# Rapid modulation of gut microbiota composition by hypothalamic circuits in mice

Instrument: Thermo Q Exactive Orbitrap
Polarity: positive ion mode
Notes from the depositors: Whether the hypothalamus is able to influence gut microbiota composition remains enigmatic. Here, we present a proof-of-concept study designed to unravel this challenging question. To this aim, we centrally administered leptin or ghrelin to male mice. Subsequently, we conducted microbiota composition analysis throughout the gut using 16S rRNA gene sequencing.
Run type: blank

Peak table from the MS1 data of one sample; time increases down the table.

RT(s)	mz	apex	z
581	117.102	1.4e5	-
581	121.040	1.1e5	-
581	215.979	1.0e5	-
581	134.117	1.0e5	-
581	168.064	9.4e4	-
581	81.025	7.9e4	-
581	140.070	7.0e4	-
581	341.923	6.6e4	-
581	137.107	6.4e4	-
581	282.041	5.9e4	-
581	406.295	5.5e4	-
581	141.119	4.3e4	-
581	171.076	4.1e4	-
581	186.124	3.9e4	-
581	180.022	3.7e4	-
581	184.108	3.7e4	-
581	167.093	3.4e4	-
581	304.023	3.2e4	-
581	157.133	2.9e4	-
581	214.155	2.7e4	-
581	142.939	2.6e4	-
584	74.060	4.7e5	-
584	120.081	2.3e5	-
584	197.001	2.3e5	-
584	139.988	1.2e5	-
584	150.077	1.0e5	-
584	241.002	7.6e4	-
584	234.077	6.5e4	-
584	293.936	5.5e4	-
584	106.039	3.8e4	-
584	310.310	3.7e4	-
584	228.007	3.5e4	-
584	158.154	2.8e4	-
587	123.941	2.7e5	-
587	184.986	1.8e5	-
587	199.975	1.4e5	-
587	183.989	8.0e4	-
587	201.991	5.7e4	-
587	150.128	3.4e4	-
590	60.081	3.1e5	-
590	157.097	2.7e5	-
590	164.128	1.5e5	-
590	142.122	1.1e5	-
590	232.912	7.7e4	-
590	201.976	5.4e4	-
590	141.119	4.8e4	-
590	146.096	2.2e4	-
594	83.063	5.1e5	-
594	131.081	4.6e5	-
594	124.085	1.6e5	-
597	144.096	3.9e5	-
597	236.072	3.9e5	-
597	173.082	3.5e5	-
597	76.076	2.6e5	-
597	83.081	2.1e5	-
597	182.081	2.0e5	-
597	129.092	2.0e5	-
597	292.033	1.7e5	-
597	214.090	1.7e5	-
597	114.072	1.3e5	-
597	171.113	3.3e4	-
597	85.076	3.0e4	-
600	76.039	4.5e5	-
600	129.077	2.2e5	-
600	323.031	2.0e5	-
600	252.046	9.3e4	-
600	141.108	5.1e4	-
600	125.076	4.0e4	-
600	199.001	2.9e4	-
600	164.107	2.8e4	-
600	638.570	2.8e4	-
600	159.076	2.8e4	-
600	83.045	2.2e4	-
606	81.042	1.4e5	-
606	123.100	4.0e4	-
606	156.077	3.8e4	-
606	348.070	3.7e4	-
606	151.123	3.5e4	-
606	226.165	2.7e4	-
610	150.112	3.0e5	-
610	145.108	2.4e5	-
610	81.064	7.1e4	-
610	122.060	6.2e4	-
610	122.071	5.5e4	-
610	166.072	4.9e4	-
610	169.133	3.8e4	-
610	135.079	3.6e4	-
610	167.093	3.1e4	-
613	160.040	2.3e5	-
613	166.048	2.1e5	-
613	212.095	1.7e5	-
613	102.066	1.2e5	-
613	222.112	4.8e4	-
613	182.022	4.0e4	-
613	168.113	3.4e4	-
616	66.034	2.8e5	-
616	122.048	2.6e5	-
616	151.087	5.9e4	-
616	441.340	4.0e4	-
616	126.128	3.5e4	-
619	131.120	1.3e5	-
619	142.111	1.2e5	-
619	148.100	9.9e4	-
619	96.057	7.8e4	-
619	87.055	6.9e4	-
619	147.114	5.3e4	-
619	400.320	4.7e4	-
619	94.126	4.2e4	-
619	140.071	3.9e4	-
619	294.227	3.3e4	-
619	438.321	3.2e4	-
623	97.076	4.9e4	-
623	75.057	3.2e4	-
623	196.108	3.0e4	-
623	198.124	2.2e4	-
626	353.324	2.0e5	-
626	81.042	1.9e5	-
626	181.899	1.5e5	-
626	210.134	1.2e5	-
626	107.074	8.4e4	-
626	90.088	4.2e4	-
626	177.077	3.2e4	-
626	109.076	3.1e4	-
626	268.874	2.4e4	-
626	201.991	2.3e4	-
629	83.058	4.2e5	-
629	356.352	3.8e5	-
629	139.915	3.3e5	-
629	66.034	3.0e5	-
629	81.988	2.9e5	-
629	208.918	2.0e5	-
629	96.922	1.8e5	-
629	80.050	1.5e5	-
629	112.896	1.2e5	-
629	106.086	1.2e5	-
629	82.053	9.3e4	-
629	106.951	7.2e4	-
629	293.895	5.8e4	-
629	141.913	4.4e4	-
629	183.897	4.3e4	-
629	282.851	4.3e4	-
629	181.097	3.7e4	-
629	355.339	3.6e4	-
629	73.084	3.1e4	-
629	104.037	3.0e4	-
629	161.107	2.9e4	-
629	392.315	2.3e4	-
632	127.123	1.6e5	-
632	224.892	1.6e5	-
632	93.045	9.0e4	-
632	197.873	7.8e4	-
632	80.993	7.5e4	-
632	98.919	6.9e4	-
632	164.967	5.6e4	-
632	122.924	5.1e4	-
632	125.939	4.7e4	-
632	190.912	4.3e4	-
632	180.894	3.9e4	-
632	128.143	2.7e4	-
636	162.112	1.4e5	-
636	201.123	1.1e5	-
636	215.139	1.1e5	-
636	187.108	1.0e5	-
636	203.139	9.3e4	-
636	124.089	8.5e4	-
636	229.154	8.1e4	-
636	213.123	7.0e4	-
636	192.077	6.1e4	-
636	107.060	5.4e4	-
636	105.953	5.1e4	-
636	141.109	4.4e4	-
636	129.092	4.3e4	-
636	217.155	4.0e4	-
636	227.139	3.9e4	-
636	154.086	3.9e4	-
636	224.128	3.8e4	-
636	231.170	3.4e4	-
636	160.097	3.4e4	-
636	211.108	3.3e4	-
636	177.102	2.9e4	-
636	159.124	2.9e4	-
636	115.050	2.7e4	-
636	186.087	2.5e4	-
636	200.164	2.5e4	-
636	146.096	2.4e4	-
636	196.097	2.4e4	-
639	440.337	1.3e5	-
639	266.877	7.8e4	-
639	164.920	5.5e4	-
639	143.118	4.2e4	-
639	142.948	3.8e4	-
639	133.982	3.3e4	-
639	124.112	3.2e4	-
639	183.113	2.9e4	-
639	115.123	2.7e4	-
639	95.036	2.5e4	-
639	424.305	2.5e4	-
639	145.100	2.5e4	-
639	149.071	2.5e4	-
639	228.170	2.5e4	-
639	226.165	2.3e4	-
642	67.042	5.1e5	-
642	408.310	2.1e5	-
642	81.042	1.8e5	-
642	425.337	8.1e4	1
642	81.025	7.6e4	-
642	183.965	5.0e4	-
642	114.062	4.7e4	-
642	226.936	3.6e4	-
642	83.070	3.6e4	-
642	224.139	3.3e4	-
642	195.149	2.7e4	-
642	351.854	2.5e4	-
642	121.059	2.0e4	-
642	138.055	1.9e4	-
645	72.081	5.1e5	-
645	192.944	2.9e5	-
645	80.948	2.6e5	-
645	165.925	1.7e5	-
645	250.903	8.5e4	-
645	142.939	8.3e4	-
645	195.088	7.9e4	-
645	277.922	6.9e4	-
645	277.910	6.1e4	-
645	230.211	3.5e4	-
645	249.915	3.4e4	-
645	250.972	3.1e4	-
645	187.087	2.6e4	-
645	214.253	2.4e4	-
645	189.102	1.9e4	-
648	142.123	1.3e5	-
648	83.039	1.3e5	-
648	226.118	1.2e5	-
648	157.108	1.1e5	-
648	167.922	6.6e4	-
648	222.135	4.5e4	-
648	140.107	3.3e4	-
648	133.076	2.7e4	-
648	145.979	2.4e4	-
648	91.088	2.2e4	-
652	83.048	3.0e4	-
655	139.915	1.8e5	-
655	259.915	5.5e4	-
655	144.988	2.0e4	-
658	174.938	1.4e5	-
658	191.928	1.1e5	-
658	242.925	8.2e4	-
664	82.053	8.0e4	-
664	80.037	7.8e4	-
664	162.076	3.5e4	-
664	223.884	2.8e4	-
664	223.082	1.8e4	-
668	74.060	4.4e5	-
668	146.165	2.2e5	-
668	138.026	1.6e5	-
668	246.982	7.2e4	-
668	173.043	6.7e4	-
668	154.097	4.0e4	-
668	480.368	2.8e4	-
668	520.332	2.7e4	-
668	90.068	1.8e4	-
671	254.017	4.5e5	-
671	136.048	4.5e5	-
671	132.077	2.8e5	-
671	185.014	1.6e5	-
671	226.998	1.0e5	-
671	338.995	9.6e4	-
671	294.227	2.3e4	-
674	107.065	5.0e5	-
674	78.067	3.2e5	-
674	237.027	2.1e5	-
674	92.055	1.8e5	-
674	93.065	1.7e5	-
674	135.089	1.6e5	-
674	305.015	1.5e5	-
674	94.065	1.4e5	-
674	96.066	1.2e5	-
674	124.079	1.1e5	-
674	322.004	7.6e4	-
674	91.088	2.7e4	-
674	182.154	2.6e4	-
674	241.154	2.4e4	-
677	83.040	1.9e5	-
677	80.033	3.7e4	-
677	91.029	3.0e4	-
677	95.036	2.6e4	-
677	139.095	2.2e4	-
681	148.935	9.9e4	-
681	233.913	7.8e4	-
681	235.910	3.6e4	-
681	634.539	3.3e4	-
681	73.076	3.1e4	-
681	64.002	2.9e4	-
684	175.954	4.1e5	-
684	243.941	3.6e5	-
684	216.923	1.8e5	-
684	311.929	1.3e5	-
684	379.916	7.4e4	-
684	372.881	4.2e4	-
684	158.154	1.8e4	-
687	172.097	2.4e4	-
693	153.071	5.1e5	-
693	220.020	4.9e5	-
693	288.007	2.7e5	-
693	266.025	2.0e5	-
693	283.015	1.9e5	-
693	148.060	9.9e4	-
693	355.995	9.8e4	-
693	277.978	7.4e4	-
693	156.078	6.3e4	-
693	255.996	6.2e4	-
693	297.963	5.2e4	-
693	372.985	4.3e4	-
693	135.092	3.2e4	-
693	177.102	3.1e4	-
693	123.092	3.0e4	-
697	304.997	1.8e5	-
697	83.041	1.6e5	-
697	308.091	6.4e4	-
697	423.982	4.6e4	-
697	83.069	3.8e4	-
697	440.972	2.7e4	-
700	82.053	7.3e4	-
700	270.977	5.7e4	-
700	64.030	3.4e4	-
700	73.084	3.0e4	-
700	388.305	2.9e4	-
700	137.107	2.7e4	-
700	372.289	2.7e4	-
700	194.092	2.4e4	-
700	389.974	2.1e4	-
703	66.034	2.8e5	-
703	60.081	2.0e5	-
703	304.894	1.1e5	-
703	135.003	7.8e4	-
703	105.073	3.7e4	-
703	236.907	3.6e4	-
703	338.965	2.7e4	-
703	172.153	2.4e4	-
703	348.070	2.3e4	-
703	181.014	1.7e4	-
706	243.941	4.6e5	-
706	83.058	4.3e5	-
706	175.954	4.1e5	-
706	362.926	2.6e5	-
706	216.923	2.2e5	-
706	311.929	2.0e5	-
706	83.081	1.5e5	-
706	430.914	1.3e5	-
706	379.916	1.3e5	-
706	148.935	1.1e5	-
706	260.932	8.5e4	-
706	218.920	7.5e4	-
706	447.903	7.4e4	-
706	284.910	6.9e4	-
706	498.901	6.8e4	-
706	352.897	6.6e4	-
706	328.919	4.6e4	-
706	348.310	3.3e4	-
706	240.967	3.2e4	-
706	420.885	3.0e4	-
706	259.915	2.9e4	-
706	250.973	2.6e4	-
706	214.155	2.5e4	-
710	294.939	4.3e5	-
710	132.003	3.2e5	-
710	106.039	6.7e4	-
710	65.013	5.0e4	-
710	150.932	3.8e4	-
710	161.107	3.4e4	-
710	214.119	2.6e4	-
710	154.086	2.5e4	-
710	180.138	2.2e4	-
710	170.081	1.9e4	-
713	123.007	4.0e5	-
713	172.980	4.8e4	-
713	392.315	2.7e4	-
713	172.133	2.0e4	-
716	120.070	1.2e5	-
716	78.040	1.0e5	-
719	172.067	4.3e5	-
719	78.046	5.4e4	-
719	114.070	5.1e4	-
719	72.044	2.7e4	-
719	156.077	2.4e4	-
719	156.069	2.2e4	-
722	238.998	4.0e5	-
722	222.008	3.8e5	-
722	136.048	3.1e5	-
722	109.054	1.9e5	-
722	106.050	1.6e5	-
722	438.321	2.9e4	-
722	267.171	2.8e4	-
722	158.154	2.7e4	-
722	117.066	2.7e4	-
722	180.113	1.8e4	-
726	63.048	1.8e5	-
726	92.046	1.3e5	-
726	83.048	2.6e4	-
726	64.002	2.6e4	-
